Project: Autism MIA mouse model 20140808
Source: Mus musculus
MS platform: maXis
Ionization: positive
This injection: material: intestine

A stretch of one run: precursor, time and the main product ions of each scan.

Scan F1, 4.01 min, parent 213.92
|Product m/z|int|
|---:|---:|
|124.97|10000|
|133.98|9229|
|163.96|8760|
|172.96|6152|
|142.99|5801|
|115.97|5737|
|174.97|4734|
|125.97|4082|
|143.98|3965|
|76.33|3845|
|134.94|3845|
|193.95|3845|
|132.95|3728|
|134.98|3669|
|183.92|3491|
|202.95|3433|
|154.95|3254|
|125.47|3196|
|133.92|3137|
|134.48|3137|
|88.95|3076|
|116.94|2900|
|135.92|2900|
|149.12|2900|
|203.95|2781|
|201.93|2722|
|143.01|2603|
|175.93|2603|

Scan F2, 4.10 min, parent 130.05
|Product m/z|int|
|---:|---:|
|130.05|10000|
|118.92|3616|
|54.39|1923|
|97.87|1923|
|49.82|1885|
|116.93|1769|
|101.96|1731|
|117.98|1615|
|130.16|1346|
|62.37|692|

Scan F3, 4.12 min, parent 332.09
|Product m/z|int|
|---:|---:|
|332.10|10000|
|252.92|5098|
|188.07|4714|
|296.90|4714|
|312.88|4651|
|269.09|4458|
|50.22|4204|
|233.06|3821|
|234.51|3821|
|170.94|3567|
|268.88|3567|
|272.92|3503|
|284.09|3503|
|199.15|3440|
|233.99|3440|
|258.93|3313|
|288.91|3313|
|113.04|3250|
|277.55|3250|
|60.55|3184|
|113.00|3184|
|116.07|3120|
|221.98|3057|
|143.04|2993|
|181.95|2993|
|250.89|2866|
|298.91|2866|
|122.98|2803|

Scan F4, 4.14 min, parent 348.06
|Product m/z|int|
|---:|---:|
|274.89|10000|
|152.03|7188|
|326.89|6001|
|344.93|4519|
|148.06|4443|
|153.04|4297|
|235.00|4297|
|159.73|4221|
|173.08|4075|
|109.53|3926|
|274.66|3777|
|272.93|3704|
|333.06|3704|
|248.00|3630|
|300.09|3555|
|86.82|3481|
|112.05|3481|
|119.93|3481|
|200.86|3408|
|232.92|3408|
|267.48|3408|
|305.06|3408|
|147.00|3333|
|276.04|3333|
|284.43|3333|
|130.05|3259|
|173.14|3259|
|300.85|3259|

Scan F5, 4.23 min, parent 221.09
|Product m/z|int|
|---:|---:|
|130.05|10000|
|99.41|7183|
|136.93|5361|
|150.97|5361|
|147.00|5181|
|156.00|5181|
|160.98|5181|
|125.55|5093|
|114.99|5000|
|118.92|5000|
|151.01|5000|
|138.00|4727|
|164.93|4727|
|104.06|4636|
|134.93|4636|
|221.10|4546|
|106.20|4456|
|140.01|4272|
|151.06|4272|
|189.01|4272|
|154.95|4092|
|150.05|3999|
|162.04|3999|
|62.34|3909|
|128.99|3909|
|169.00|3909|
|169.51|3909|
|145.02|3818|

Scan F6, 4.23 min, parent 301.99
|Product m/z|int|
|---:|---:|
|205.03|10000|
|136.93|4875|
|263.06|4546|
|171.02|4463|
|231.50|4133|
|273.04|4133|
|124.21|3967|
|283.98|3884|
|133.01|3801|
|212.97|3801|
|120.07|3718|
|219.53|3718|
|275.01|3718|
|130.05|3635|
|227.00|3635|
|130.03|3555|
|265.47|3555|
|268.05|3555|
|186.01|3472|
|83.60|3389|
|164.98|3389|
|225.97|3389|
|283.03|3389|
|95.10|3306|
|204.10|3306|
|48.56|3223|
|151.02|3223|
|215.01|3223|

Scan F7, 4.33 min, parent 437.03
|Product m/z|int|
|---:|---:|
|247.05|10000|
|348.06|7412|
|180.04|6069|
|348.99|5894|
|56.69|5625|
|291.93|5537|
|306.98|5356|
|338.03|5000|
|362.98|5000|
|365.00|5000|
|315.50|4731|
|346.95|4731|
|347.01|4644|
|198.92|4553|
|307.96|4553|
|274.01|4465|
|98.98|4375|
|279.15|4375|
|288.91|4197|
|296.10|4197|
|217.09|4106|
|274.97|4106|
|344.97|4106|
|119.19|4019|
|172.01|4019|
|245.02|4019|
|184.01|3928|
|184.94|3928|

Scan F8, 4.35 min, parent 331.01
|Product m/z|int|
|---:|---:|
|150.95|10000|
|168.96|8091|
|240.99|6045|
|259.00|5254|
|225.01|3721|
|130.05|3442|
|159.03|3069|
|186.97|3022|
|254.21|2791|
|164.93|2744|
|206.98|2744|
|251.97|2744|
|159.99|2698|
|115.92|2651|
|154.94|2651|
|243.02|2605|
|318.47|2605|
|189.02|2559|
|231.96|2512|
|242.98|2465|
|88.75|2372|
|143.46|2325|
|203.06|2325|
|217.07|2325|
|279.99|2325|
|50.17|2279|
|126.39|2279|
|184.48|2279|

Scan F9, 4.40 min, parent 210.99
|Product m/z|int|
|---:|---:|
|113.00|10000|
|132.10|7295|
|133.11|4941|
|157.02|4058|
|130.06|3647|
|185.03|3530|
|119.02|3472|
|148.98|3352|
|72.16|3118|
|102.72|3118|
|139.00|3059|
|202.02|3059|
|101.52|3000|
|174.02|2942|
|148.00|2883|
|172.97|2883|
|175.01|2883|
|101.20|2825|
|211.19|2825|
|117.37|2764|
|168.52|2764|
|147.00|2705|
|201.50|2705|
|67.04|2646|
|107.27|2646|
|186.97|2646|
|195.09|2646|
|102.05|2529|

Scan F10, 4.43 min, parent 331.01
|Product m/z|int|
|---:|---:|
|259.01|10000|
|258.99|6416|
|130.05|4758|
|168.95|4011|
|241.00|3958|
|296.91|3796|
|241.97|3584|
|273.99|3369|
|232.98|3262|
|149.19|3208|
|248.01|3208|
|251.44|3101|
|262.00|3101|
|204.98|3049|
|265.98|3049|
|310.17|3049|
|287.47|2996|
|247.47|2942|
|218.96|2888|
|90.09|2834|
|178.01|2834|
|247.04|2834|
|243.01|2781|
|247.53|2781|
|247.97|2781|
|248.99|2781|
|283.97|2781|
|113.03|2727|

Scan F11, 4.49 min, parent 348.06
|Product m/z|int|
|---:|---:|
|276.04|10000|
|140.00|8423|
|137.05|6123|
|258.03|5757|
|278.09|5332|
|136.06|4363|
|186.01|4304|
|321.84|4243|
|328.66|4182|
|140.46|4060|
|206.07|3879|
|214.08|3818|
|300.97|3818|
|236.95|3696|
|204.02|3635|
|156.00|3516|
|163.99|3516|
|293.55|3455|
|295.04|3455|
|328.97|3455|
|156.97|3394|
|177.98|3394|
|198.99|3394|
|203.04|3394|
|257.02|3394|
|275.94|3394|
|166.01|3333|
|279.99|3333|

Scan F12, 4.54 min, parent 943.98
|Product m/z|int|
|---:|---:|
|943.98|10000|
|746.44|4526|
|686.97|4233|
|598.02|3503|
|942.14|3430|
|159.06|3284|
|577.38|3213|
|770.02|3140|
|291.07|3066|
|810.48|3066|
|398.06|2920|
|767.00|2773|
|715.94|2700|
|766.92|2700|
|372.16|2554|
|211.99|2408|
|612.98|2408|
|701.84|2408|
|731.39|2408|
|844.88|2408|
|906.95|2408|
|715.52|2335|
|583.87|2263|
|656.97|2263|
|886.09|2263|
|943.87|2263|
|71.09|2190|
|680.03|2190|

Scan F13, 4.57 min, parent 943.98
|Product m/z|int|
|---:|---:|
|943.98|10000|
|784.94|3293|
|639.46|3054|
|903.49|2695|
|604.90|2634|
|268.10|2515|
|648.09|2455|
|858.99|2455|
|102.05|2395|
|687.86|2395|
|696.58|2395|
|572.41|2335|
|721.08|2335|
|148.00|2275|
|427.10|2216|
|586.87|2216|
|804.42|2216|
|609.99|2156|
|640.43|2156|
|511.11|2096|
|591.87|2096|
|926.87|2036|
|536.15|1976|
|838.39|1917|
|307.04|1797|
|544.90|1797|
|662.93|1797|
|814.92|1797|

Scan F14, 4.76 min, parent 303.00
|Product m/z|int|
|---:|---:|
|133.00|10000|
|260.98|10000|
|218.04|6362|
|224.99|6362|
|218.98|5820|
|214.05|5728|
|233.98|5728|
|169.01|5547|
|228.95|5454|
|175.01|5361|
|177.04|5361|
|224.51|5273|
|160.98|5181|
|235.49|5181|
|246.99|5181|
|62.11|5093|
|214.02|5093|
|245.50|5093|
|245.54|5093|
|283.07|5093|
|276.53|5000|
|118.09|4910|
|134.95|4910|
|285.04|4910|
|146.90|4819|
|190.88|4819|
|214.90|4819|
|224.98|4819|

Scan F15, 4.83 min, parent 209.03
|Product m/z|int|
|---:|---:|
|131.00|10000|
|166.96|6797|
|143.00|5859|
|133.98|5625|
|154.51|5391|
|124.97|5312|
|128.98|5156|
|157.98|5156|
|148.01|5000|
|137.99|4922|
|132.00|4531|
|172.95|4453|
|121.53|4375|
|140.01|4375|
|142.54|4375|
|158.50|4375|
|165.01|4375|
|180.01|4375|
|177.47|4297|
|206.98|4297|
|186.97|4219|
|100.00|4141|
|132.10|4141|
|150.94|4141|
|150.99|4062|
|156.75|3984|
|159.98|3984|
|160.91|3984|

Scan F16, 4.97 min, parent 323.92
|Product m/z|int|
|---:|---:|
|247.04|10000|
|178.99|6206|
|209.93|6123|
|288.96|6035|
|240.45|5518|
|283.38|5430|
|128.02|5347|
|163.97|5347|
|209.03|5171|
|287.95|5088|
|308.94|5088|
|159.18|4915|
|198.97|4915|
|136.06|4827|
|226.61|4741|
|146.48|4656|
|227.48|4656|
|159.01|4312|
|279.73|4312|
|305.92|4312|
|127.04|4224|
|219.05|4224|
|153.06|4138|
|237.99|4138|
|69.97|4053|
|270.99|4053|
|76.80|3965|
|112.07|3965|

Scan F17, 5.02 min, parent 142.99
|Product m/z|int|
|---:|---:|
|142.99|10000|
|133.98|8081|
|134.48|6162|
|101.52|5454|
|134.67|5254|
|128.99|5151|
|46.28|5049|
|80.14|4949|
|67.73|4749|
|132.98|4749|
|140.95|4546|
|73.54|4343|
|134.94|4343|
|115.97|4243|
|116.93|4141|
|124.97|3940|
|97.97|3838|
|103.96|2930|
|58.60|2627|
|97.56|2122|
|97.76|1212|
|62.09|808|
|61.39|606|
|75.16|606|
|86.48|606|

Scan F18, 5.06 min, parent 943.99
|Product m/z|int|
|---:|---:|
|944.01|10000|
|662.57|5464|
|578.81|4958|
|641.73|3865|
|617.00|3613|
|316.11|3362|
|761.64|3276|
|251.16|3110|
|474.98|3110|
|575.43|3110|
|663.24|2942|
|677.76|2942|
|197.01|2688|
|632.71|2688|
|673.46|2688|
|638.82|2605|
|762.35|2605|
|638.93|2522|
|801.44|2522|
|752.18|2269|
|944.12|2269|
|934.87|1932|
|876.80|1765|
|919.19|1597|
|77.99|924|
|123.07|504|
|205.68|504|
|207.45|504|

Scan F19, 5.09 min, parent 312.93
|Product m/z|int|
|---:|---:|
|276.91|10000|
|294.92|9375|
|264.47|4812|
|199.00|4563|
|278.12|3999|
|221.99|3875|
|257.42|3875|
|258.95|3875|
|110.93|3813|
|291.91|3813|
|179.99|3625|
|82.34|3562|
|266.92|3562|
|312.61|3501|
|200.97|3438|
|256.03|3438|
|258.89|3438|
|311.02|3438|
|201.51|3374|
|245.16|3313|
|188.96|3250|
|293.92|3250|
|182.96|3188|
|246.02|3188|
|178.00|3125|
|262.47|3125|
|276.85|3125|
|229.90|3062|

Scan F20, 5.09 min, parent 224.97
|Product m/z|int|
|---:|---:|
|184.97|10000|
|136.93|6133|
|156.97|5547|
|178.99|5327|
|113.96|5181|
|187.54|4600|
|199.98|4526|
|136.96|4453|
|110.97|4233|
|127.52|4233|
|186.03|4233|
|168.52|4160|
|197.50|4087|
|138.96|4014|
|168.99|4014|
|177.01|4014|
|187.00|3940|
|203.93|3940|
|143.96|3870|
|175.99|3870|
|174.98|3796|
|208.97|3723|
|223.02|3723|
|137.99|3650|
|163.95|3650|
|175.02|3650|
|115.00|3577|
|199.51|3503|

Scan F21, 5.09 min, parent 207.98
|Product m/z|int|
|---:|---:|
|133.05|10000|
|156.97|8037|
|166.97|6787|
|184.97|6519|
|131.00|5894|
|191.94|5894|
|151.02|5625|
|176.96|5356|
|161.00|5269|
|167.51|5181|
|138.34|5000|
|173.99|5000|
|202.04|4910|
|133.97|4822|
|112.99|4644|
|77.48|4553|
|142.02|4553|
|164.97|4553|
|167.01|4553|
|183.45|4553|
|184.98|4553|
|133.99|4465|
|197.97|4465|
|55.27|4375|
|75.23|4375|
|118.01|4375|
|128.02|4375|
|132.02|4375|

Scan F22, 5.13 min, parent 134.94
|Product m/z|int|
|---:|---:|
|134.94|10000|
|119.04|9408|
|106.96|8217|
|118.54|7503|
|88.96|7143|
|117.78|6905|
|115.97|6429|
|98.96|5952|
|80.17|5833|
|96.50|5833|
|110.97|5714|
|135.01|5476|
|101.02|5357|
|119.27|5357|
|125.47|5357|
|118.18|5238|
|117.02|5119|
|134.98|4286|
|116.93|4048|
|118.96|4048|
|127.02|3571|
|118.46|3333|
|96.52|2619|
|110.04|2619|
|118.11|2500|
|130.08|2143|

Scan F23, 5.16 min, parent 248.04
|Product m/z|int|
|---:|---:|
|162.98|10000|
|210.99|9548|
|102.06|9322|
|248.05|8183|
|195.91|8070|
|226.56|7844|
|186.56|7274|
|141.02|7161|
|213.99|6591|
|232.96|6478|
|213.43|6366|
|167.01|6253|
|225.55|6140|
|112.05|5909|
|118.97|5909|
|190.98|5909|
|161.97|5796|
|179.90|5796|
|193.94|5796|
|133.06|5683|
|161.01|5683|
|169.00|5683|
|206.03|5683|
|110.99|5570|
|222.42|5457|
|219.96|5344|
|113.04|5000|
|189.52|5000|

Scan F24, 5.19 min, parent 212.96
|Product m/z|int|
|---:|---:|
|133.98|10000|
|115.97|8613|
|163.96|7925|
|124.97|7769|
|154.95|6460|
|172.97|6152|
|106.96|5078|
|122.99|4922|
|176.02|4846|
|142.99|4692|
|143.99|4692|
|154.13|4539|
|173.47|4460|
|101.36|4385|
|159.00|4385|
|181.99|4385|
|201.44|4307|
|134.48|4153|
|125.97|4077|
|133.82|4077|
|154.89|4077|
|164.95|4077|
|79.38|3999|
|161.48|3999|
|135.98|3923|
|145.50|3923|
|150.53|3923|
|78.22|3845|

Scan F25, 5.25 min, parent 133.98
|Product m/z|int|
|---:|---:|
|133.98|10000|
|124.97|9116|
|115.97|6528|
|88.96|4490|
|116.93|4421|
|119.53|4421|
|120.96|4219|
|110.04|3606|
|105.01|3333|
|118.91|3333|
|132.10|3333|
|132.07|3130|
|116.97|3062|
|119.85|2993|
|125.48|2993|
|132.24|2925|
|119.04|2788|
|46.69|2654|
|97.96|2517|
|83.91|2380|
|134.04|2380|
|122.01|2313|
|110.97|2177|
|117.90|1293|
|100.72|1157|
|125.97|1021|
|122.80|748|

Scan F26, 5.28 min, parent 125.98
|Product m/z|int|
|---:|---:|
|115.97|10000|
|103.97|9365|
|116.00|9204|
|108.49|8887|
|97.49|8730|
|121.99|8413|
|114.01|7935|
|107.02|7778|
|86.99|6982|
|116.96|6348|
|116.93|6191|
|106.50|5874|
|47.53|5713|
|110.98|5078|

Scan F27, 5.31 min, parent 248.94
|Product m/z|int|
|---:|---:|
|247.04|10000|
|230.94|9268|
|212.47|6055|
|219.54|5688|
|93.50|5322|
|154.69|5322|
|147.00|5229|
|199.99|5229|
|214.46|5229|
|230.04|5229|
|141.65|5137|
|145.02|5044|
|163.94|4863|
|210.94|4863|
|164.03|4771|
|134.95|4678|
|198.93|4678|
|248.94|4587|
|140.98|4495|
|149.00|4495|
|212.91|4495|
|164.98|4404|
|199.40|4312|
|249.11|4312|
|167.18|4221|
|174.99|4221|
|214.92|4221|
|136.93|4128|

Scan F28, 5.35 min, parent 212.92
|Product m/z|int|
|---:|---:|
|133.98|10000|
|124.97|4741|
|164.45|4319|
|133.10|3992|
|199.98|3005|
|89.95|2817|
|98.46|2817|
|136.95|2817|
|178.49|2817|
|138.96|2771|
|155.46|2771|
|182.93|2771|
|200.95|2629|
|144.18|2583|
|159.00|2583|
|190.97|2583|
|145.96|2488|
|175.00|2488|
|126.47|2441|
|128.99|2441|
|134.98|2441|
|134.48|2394|
|163.96|2347|
|92.06|2301|
|193.00|2301|
|97.95|2207|
|125.97|2207|
|116.47|2159|

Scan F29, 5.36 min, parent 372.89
|Product m/z|int|
|---:|---:|
|354.88|10000|
|336.87|6309|
|217.96|4229|
|49.08|4160|
|299.90|4026|
|333.93|4026|
|244.39|3960|
|184.07|3757|
|306.38|3757|
|337.97|3757|
|242.95|3691|
|319.93|3691|
|231.43|3623|
|271.56|3623|
|305.44|3623|
|332.08|3557|
|171.03|3489|
|258.99|3489|
|343.97|3489|
|247.04|3423|
|288.95|3354|
|270.97|3289|
|314.89|3223|
|331.97|3088|
|356.89|3088|
|201.89|3020|
|227.95|3020|
|279.93|2954|

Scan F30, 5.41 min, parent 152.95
|Product m/z|int|
|---:|---:|
|134.94|10000|
|152.96|6890|
|110.04|6685|
|153.04|5908|
|105.00|3989|
|132.01|3367|
|141.01|3264|
|123.01|3108|
|74.40|3005|
|140.00|3005|
|110.01|2849|
|127.01|2849|
|130.00|2849|
|128.02|2798|
|113.49|2747|
|137.51|2747|
|89.99|2695|
|119.37|2695|
|133.97|2695|
|128.99|2642|
|88.96|2590|
|138.53|2590|
|150.05|2590|
|74.15|2539|
|126.01|2487|
|138.61|2383|
|48.70|2332|
|114.01|2332|

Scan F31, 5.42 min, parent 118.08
|Product m/z|int|
|---:|---:|
|99.06|10000|
|118.10|8569|
|101.00|4082|
|47.53|2041|

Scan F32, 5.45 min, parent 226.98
|Product m/z|int|
|---:|---:|
|184.97|10000|
|210.98|5854|
|60.21|4343|
|144.53|4080|
|200.93|4080|
|189.97|3948|
|147.50|3882|
|156.98|3882|
|152.07|3816|
|128.03|3750|
|139.48|3750|
|169.54|3684|
|179.01|3618|
|186.53|3552|
|138.97|3420|
|166.99|3420|
|188.99|3420|
|190.99|3420|
|154.95|3354|
|215.99|3223|
|134.11|3157|
|191.03|3157|
|186.97|3093|
|137.99|3027|
|140.98|3027|
|180.92|3027|
|207.99|3027|
|175.50|2961|

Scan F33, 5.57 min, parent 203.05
|Product m/z|int|
|---:|---:|
|184.97|10000|
|166.96|5615|
|154.99|4517|
|154.00|3936|
|199.52|3743|
|176.13|3677|
|97.00|3613|
|156.97|3613|
|203.01|3613|
|134.94|3225|
|164.98|3225|
|169.03|3162|
|176.02|3096|
|182.99|3096|
|109.99|3032|
|112.09|3032|
|179.97|3032|
|116.99|2969|
|133.97|2969|
|152.95|2969|
|188.98|2969|
|126.01|2903|
|165.00|2903|
|138.97|2839|
|158.98|2839|
|200.99|2839|
|203.05|2839|
|126.97|2773|

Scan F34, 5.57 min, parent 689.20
|Product m/z|int|
|---:|---:|
|689.21|10000|
|558.83|3875|
|415.93|3813|
|689.02|3687|
|552.96|3562|
|260.68|3250|
|567.51|3125|
|490.51|2937|
|305.08|2876|
|630.35|2876|
|654.82|2812|
|468.13|2500|
|518.55|2500|
|689.31|2375|
|499.42|2312|
|555.07|2312|
|483.95|2250|
|398.87|2188|
|539.75|2188|
|624.03|2188|
|684.82|2063|
|451.88|2000|
|651.75|2000|
|178.99|1875|
|528.14|1813|
|528.86|1813|
|431.94|1750|
|514.42|1562|

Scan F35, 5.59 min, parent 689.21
|Product m/z|int|
|---:|---:|
|689.21|10000|
|509.16|1920|
|689.29|1566|
|686.23|1315|
|536.19|1211|
|272.06|1190|
|427.03|1127|
|520.02|1107|
|348.09|1023|
|644.89|1023|
|366.10|1002|
|663.02|960|
|322.04|939|
|653.99|939|
|593.88|919|
|304.95|898|
|501.11|898|
|629.20|877|
|436.00|856|
|630.88|856|
|578.90|835|
|211.04|814|
|646.92|793|
|527.15|773|
|586.93|773|
|395.38|751|
|512.14|751|
|686.19|751|

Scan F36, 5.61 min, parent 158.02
|Product m/z|int|
|---:|---:|
|133.98|10000|
|124.98|3967|
|116.01|2773|
|146.01|2732|
|142.98|2469|
|134.94|2389|
|115.97|2024|
|106.99|2004|
|145.49|2004|
|135.98|1882|
|120.94|1802|
|158.03|1639|
|99.49|1437|
|116.47|1335|
|90.48|1295|
|122.02|1276|
|125.98|1276|
|55.62|1215|
|152.95|1215|
|101.98|1194|
|130.54|1194|
|92.58|1154|
|116.50|1154|
|131.01|1133|
|137.94|1113|
|120.06|1093|
|122.49|1093|
|56.77|1073|

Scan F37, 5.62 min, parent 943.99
|Product m/z|int|
|---:|---:|
|944.00|10000|
|730.57|7432|
|848.27|6016|
|328.03|4602|
|789.00|4336|
|845.02|4336|
|856.16|4336|
|556.64|4160|
|655.69|3982|
|792.07|3806|
|667.46|3716|
|858.75|3716|
|247.04|3540|
|689.21|3452|
|267.11|3362|
|750.66|3362|
|754.59|3186|
|857.62|3098|
|700.03|3008|
|736.96|3008|
|277.12|2832|
|588.75|2832|
|606.11|2832|
|828.02|2832|
|720.14|2744|
|673.24|2566|
|556.95|2478|
|593.08|2478|

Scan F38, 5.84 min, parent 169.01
|Product m/z|int|
|---:|---:|
|134.94|10000|
|110.98|9062|
|169.03|7656|
|150.99|5859|
|88.95|5078|
|163.51|5000|
|149.01|4922|
|124.01|4844|
|100.99|4453|
|149.03|4453|
|152.96|4453|
|160.03|4375|
|159.84|4219|
|169.05|3984|
|118.52|3906|
|132.02|3906|
|119.01|3672|
|132.97|3594|
|118.53|3516|
|134.00|3516|
|136.03|3359|
|129.00|3125|
|152.98|3125|
|127.02|2969|
|146.99|2969|
|126.97|2891|
|92.02|2344|
|153.24|2344|

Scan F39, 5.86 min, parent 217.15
|Product m/z|int|
|---:|---:|
|128.98|10000|
|174.99|8984|
|193.00|7266|
|159.53|6172|
|147.00|6094|
|100.98|5312|
|131.01|5078|
|123.32|4766|
|149.01|4609|
|173.04|4531|
|178.01|4531|
|193.05|4375|
|94.25|4219|
|167.51|4219|
|76.80|4141|
|140.02|4141|
|175.99|4062|
|184.94|4062|
|185.09|4062|
|177.03|3984|
|179.02|3984|
|199.00|3984|
|50.13|3906|
|160.17|3906|
|180.95|3906|
|201.07|3906|
|62.63|3828|
|110.98|3828|

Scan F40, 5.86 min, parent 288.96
|Product m/z|int|
|---:|---:|
|234.95|10000|
|270.96|4722|
|152.06|4597|
|208.98|4348|
|202.46|4038|
|227.04|3914|
|198.93|3789|
|175.00|3665|
|222.04|3665|
|227.96|3665|
|264.00|3665|
|225.00|3540|
|194.07|3479|
|200.98|3416|
|232.96|3354|
|208.00|3291|
|204.99|3230|
|233.93|3230|
|127.05|3167|
|219.45|3167|
|244.10|3167|
|159.02|3105|
|232.94|2920|
|254.05|2920|
|288.97|2920|
|128.99|2856|
|133.06|2856|
|145.02|2856|

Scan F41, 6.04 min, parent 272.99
|Product m/z|int|
|---:|---:|
|200.97|10000|
|189.52|9194|
|234.95|7056|
|177.96|6162|
|198.93|5894|
|137.05|5713|
|218.98|5356|
|240.94|5356|
|173.97|5269|
|169.00|5088|
|135.00|5000|
|220.48|4910|
|97.61|4822|
|219.52|4822|
|203.99|4731|
|210.03|4731|
|210.56|4644|
|230.99|4644|
|180.97|4553|
|182.99|4553|
|260.00|4553|
|180.01|4465|
|234.98|4465|
|177.00|4375|
|228.94|4375|
|271.01|4375|
|200.08|4285|
|71.67|4197|

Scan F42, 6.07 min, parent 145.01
|Product m/z|int|
|---:|---:|
|133.98|10000|
|124.97|6177|
|142.98|5586|
|125.47|3293|
|142.05|3293|
|134.98|3235|
|131.01|3176|
|115.97|3059|
|134.48|2942|
|134.52|2764|
|98.97|2646|
|103.01|2294|
|106.96|2294|
|126.03|2294|
|132.52|2294|
|97.03|2235|
|134.94|2177|
|135.06|2177|
|53.66|2118|
|110.07|2059|
|121.00|1882|
|141.87|1765|
|112.22|1705|
|105.51|941|
|143.36|883|

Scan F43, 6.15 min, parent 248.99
|Product m/z|int|
|---:|---:|
|200.97|10000|
|194.91|8545|
|157.99|8452|
|247.04|6909|
|211.97|5820|
|218.98|5728|
|110.07|5361|
|128.02|5361|
|222.94|5361|
|189.00|5273|
|137.83|5093|
|228.95|5093|
|199.14|5000|
|202.97|5000|
|234.96|5000|
|236.95|4910|
|193.50|4636|
|173.01|4546|
|184.99|4546|
|213.00|4546|
|155.02|4456|
|170.01|4456|
|174.03|4456|
|232.04|4456|
|249.11|4456|
|166.99|4363|
|182.96|4363|
|98.98|4272|

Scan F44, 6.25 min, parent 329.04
|Product m/z|int|
|---:|---:|
|235.01|10000|
|137.04|7842|
|190.12|5278|
|227.89|5122|
|270.47|5122|
|199.93|4961|
|283.99|4880|
|262.99|4800|
|212.92|4719|
|294.62|4719|
|300.96|4641|
|280.51|4561|
|305.94|4399|
|255.11|4319|
|212.98|4241|
|213.10|4160|
|216.93|4160|
|221.01|4160|
|211.02|4080|
|224.04|4080|
|268.94|4080|
|273.47|4080|
|286.28|4080|
|116.07|3999|
|193.00|3999|
|275.00|3999|
|218.98|3840|
|225.04|3840|

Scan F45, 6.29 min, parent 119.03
|Product m/z|int|
|---:|---:|
|116.93|10000|
|115.01|7104|
|119.04|4343|
|104.01|3684|

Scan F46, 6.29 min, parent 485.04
|Product m/z|int|
|---:|---:|
|319.00|10000|
|455.04|9106|
|182.96|8457|
|337.01|8213|
|251.20|6260|
|334.97|5933|
|200.97|5693|
|224.04|5527|
|282.99|5449|
|464.05|5366|
|272.89|5283|
|349.01|4878|
|352.04|4797|
|415.46|4797|
|458.21|4797|
|482.24|4714|
|381.00|4634|
|485.10|4634|
|301.91|4553|
|340.01|4553|
|437.46|4553|
|329.06|4473|
|470.99|4473|
|216.03|4390|
|399.03|4390|
|138.06|4229|
|138.07|4229|
|325.97|4229|

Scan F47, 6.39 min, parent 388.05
|Product m/z|int|
|---:|---:|
|137.05|10000|
|253.12|6753|
|182.08|6401|
|256.60|5791|
|298.07|5615|
|354.52|5439|
|314.91|5352|
|323.69|5000|
|290.89|4912|
|211.11|4824|
|371.18|4824|
|377.84|4736|
|301.17|4648|
|324.46|4648|
|149.50|4561|
|300.01|4561|
|47.78|4473|
|220.99|4473|
|369.07|4473|
|329.06|4299|
|302.89|4211|
|382.95|4211|
|357.37|4124|
|120.08|4036|
|243.15|4036|
|271.11|4036|
|345.00|4036|
|364.92|4036|

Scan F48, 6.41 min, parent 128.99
|Product m/z|int|
|---:|---:|
|106.01|10000|
|115.02|6167|
|88.00|5986|
|106.51|3652|
|97.02|3533|
|97.50|3354|
|126.53|2815|
|86.86|2576|
|88.49|2576|
|97.01|2395|
|117.93|2156|
|107.01|2096|

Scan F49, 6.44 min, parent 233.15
|Product m/z|int|
|---:|---:|
|137.05|10000|
|216.94|7793|
|145.00|6040|
|209.97|5454|
|191.94|4675|
|230.93|4221|
|154.00|4026|
|140.91|3701|
|147.99|3701|
|210.55|3701|
|190.48|3635|
|211.02|3635|
|170.97|3506|
|194.06|3506|
|128.98|3442|
|172.98|3442|
|176.98|3247|
|186.93|3247|
|207.19|3247|
|157.04|2986|
|226.11|2986|
|150.78|2922|
|154.05|2922|
|174.10|2922|
|198.25|2922|
|121.00|2856|
|138.04|2727|
|206.02|2727|

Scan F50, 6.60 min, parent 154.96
|Product m/z|int|
|---:|---:|
|133.98|10000|
|134.94|9131|
|124.97|5068|
|97.96|4932|
|100.02|3469|
|152.95|3425|
|109.03|3333|
|115.97|3013|
|144.01|2832|
|136.49|2739|
|106.97|2693|
|123.03|2556|
|114.00|2466|
|126.72|2466|
|116.66|2421|
|142.99|2421|
|52.14|2374|
|105.12|2329|
|113.49|2238|
|46.82|2192|
|90.27|2146|
|113.96|2146|
|88.95|2101|
|136.08|2101|
|71.41|2054|
|133.01|2054|
|111.21|2009|
|134.11|2009|

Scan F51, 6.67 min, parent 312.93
|Product m/z|int|
|---:|---:|
|276.91|10000|
|294.92|8364|
|269.91|6548|
|284.19|5820|
|192.45|5635|
|174.09|5454|
|221.92|5454|
|221.00|5273|
|281.56|5093|
|285.40|5093|
|210.87|5000|
|312.93|5000|
|264.52|4910|
|143.03|4819|
|174.90|4819|
|258.90|4819|
|248.60|4727|
|297.96|4727|
|284.93|4636|
|294.11|4636|
|141.97|4546|
|234.15|4546|
|147.53|4456|
|203.50|4456|
|204.03|4456|
|208.52|4456|
|216.07|4456|
|251.47|4456|
